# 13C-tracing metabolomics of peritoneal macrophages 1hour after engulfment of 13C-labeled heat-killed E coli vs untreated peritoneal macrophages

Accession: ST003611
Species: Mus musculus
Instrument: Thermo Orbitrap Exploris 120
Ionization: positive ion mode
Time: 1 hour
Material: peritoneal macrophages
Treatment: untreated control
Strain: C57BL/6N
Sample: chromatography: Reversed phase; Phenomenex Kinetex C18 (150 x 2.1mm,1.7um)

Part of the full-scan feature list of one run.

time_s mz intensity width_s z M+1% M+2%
229 156.994 2.5e5 5 - - -
230 481.982 9.1e5 4 - - -
230 346.009 8.4e5 4 - - -
230 499.993 3.0e5 3 - - -
230 213.983 2.5e5 2 - - -
230 150.014 2.2e5 6 - - -
230 306.902 2.1e5 2 - - -
230 174.953 7.1e5 6 - - -
230 70.013 2.9e5 3 - - -
230 320.884 2.6e5 8 - - -
230 396.903 2.6e5 9 - - -
230 145.954 2.1e5 4 - - -
230 224.988 2.0e5 2 - - -
230 120.026 3.4e5 4 - - -
230 272.914 2.5e5 4 - - -
230 131.022 2.2e5 3 - - -
230 114.961 2.2e5 5 - - -
230 345.931 2.1e5 5 - - -
230 407.825 1.6e5 2 - - -
230 133.033 1.5e5 1 - - -
230 176.013 4.2e5 13 - - -
230 114.558 2.8e5 4 - - -
230 89.003 2.1e5 2 - - -
230 417.847 1.7e5 2 - - -
231 173.030 3.2e5 9 - - -
231 69.495 2.4e5 4 - - -
231 228.008 1.4e5 2 - - -
231 154.986 4.4e5 7 - - -
231 336.803 2.4e5 6 - - -
231 138.480 2.3e5 4 - - -
231 132.978 2.1e5 4 - - -
231 69.494 1.7e5 2 - - -
231 182.981 6.8e5 6 - - -
231 143.959 3.4e5 3 - - -
231 123.964 1.7e5 10 - - -
231 148.018 1.7e5 5 - - -
232 78.500 2.2e5 3 - - -
232 193.504 1.9e5 2 - - -
232 201.991 3.0e5 6 - - -
232 184.485 1.9e5 4 - - -
